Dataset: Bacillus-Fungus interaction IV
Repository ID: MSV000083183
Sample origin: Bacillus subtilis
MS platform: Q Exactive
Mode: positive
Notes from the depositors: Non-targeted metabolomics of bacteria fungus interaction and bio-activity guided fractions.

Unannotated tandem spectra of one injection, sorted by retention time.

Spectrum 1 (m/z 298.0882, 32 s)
152.057 100
298.090 66
226.069 24
208.058 8
136.062 5
166.072 4
113.021 3
83.011 2
153.041 2

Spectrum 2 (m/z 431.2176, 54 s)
215.140 100
332.157 13
245.114 11
175.120 9
274.188 7
189.087 6
171.077 6
217.119 5
169.134 5
257.161 4
217.081 4
413.204 4
259.128 4
126.055 4

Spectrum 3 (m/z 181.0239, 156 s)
181.024 100
140.068 75
111.969 31
123.081 17
129.979 13
97.991 7
157.974 6
116.972 6
116.002 5
121.101 4
139.963 3
81.070 3
135.080 3
147.188 3
123.043 3
98.995 3
76.111 3
152.993 3
93.095 2

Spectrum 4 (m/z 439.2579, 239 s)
439.258 100
380.220 37
347.194 35
288.158 15
330.168 4
86.096 4
85.078 3

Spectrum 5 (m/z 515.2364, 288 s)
198.975 100
515.236 47
423.189 10
216.985 7
124.938 3

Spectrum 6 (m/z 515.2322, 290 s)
198.975 100
515.236 51
423.189 19
101.071 10
216.986 7
124.938 4

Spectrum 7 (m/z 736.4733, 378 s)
736.482 100
181.996 23
423.189 17
401.206 16
167.980 15
315.228 8
124.938 8
494.260 8
466.230 7
429.236 7
671.166 7
328.330 7
482.590 6
679.421 6
518.064 6
236.300 6
384.238 6
128.864 5
89.924 5
109.991 5
98.941 5

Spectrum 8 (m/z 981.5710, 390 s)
913.585 100
645.351 26
405.133 11
299.063 7
671.362 7
142.965 6
91.902 5

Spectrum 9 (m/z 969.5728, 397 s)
901.586 100
645.348 25
659.358 14
85.028 6
419.216 5
405.136 5
127.039 4
421.133 4
83.085 4
299.000 3
936.633 3
547.832 3
347.095 3
473.006 3
364.677 3
215.789 3
100.009 2

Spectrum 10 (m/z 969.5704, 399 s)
901.586 100
645.346 21
659.362 12
405.139 4
127.039 4
282.202 4
561.748 4
85.029 4
299.257 4
419.218 4
593.907 4
157.018 3
622.996 3
203.048 3
111.977 3
226.151 3

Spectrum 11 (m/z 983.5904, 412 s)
915.603 100
645.349 28
673.378 19
85.029 6
177.812 5
579.409 5
628.503 5
469.080 5
232.888 5
106.853 4
285.017 4

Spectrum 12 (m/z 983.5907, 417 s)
915.602 100
645.345 16
673.375 10
91.904 9
85.029 7
405.140 6
421.132 6
347.094 5
549.275 5
158.199 5
97.029 4
383.309 4
154.005 4
182.806 4
84.060 3

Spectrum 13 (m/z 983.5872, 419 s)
915.603 100
645.347 18
673.377 11
405.137 9
421.131 7
134.897 5
292.258 5
97.110 4

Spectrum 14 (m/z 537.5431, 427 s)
282.280 100
281.296 28
299.306 20
537.536 6
95.086 2

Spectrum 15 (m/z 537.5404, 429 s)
282.280 100
281.296 31
299.306 23
537.535 6

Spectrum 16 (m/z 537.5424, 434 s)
282.280 100
281.296 31
299.306 20
537.540 5
95.086 3
81.070 2
109.101 2

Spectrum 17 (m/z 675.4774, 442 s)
607.492 100
299.258 15
309.240 12

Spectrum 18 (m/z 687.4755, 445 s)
687.475 100
619.528 30
164.008 16
120.966 13
546.454 7
518.211 6
547.828 5
489.209 5
540.559 5
419.358 5
269.307 5
165.093 5
90.977 4
162.091 4

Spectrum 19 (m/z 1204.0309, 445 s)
607.491 100
299.259 11
309.241 10
619.528 4
91.905 3

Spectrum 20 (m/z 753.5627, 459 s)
753.562 100
198.975 45
483.292 16
511.325 8
91.903 5
95.086 4
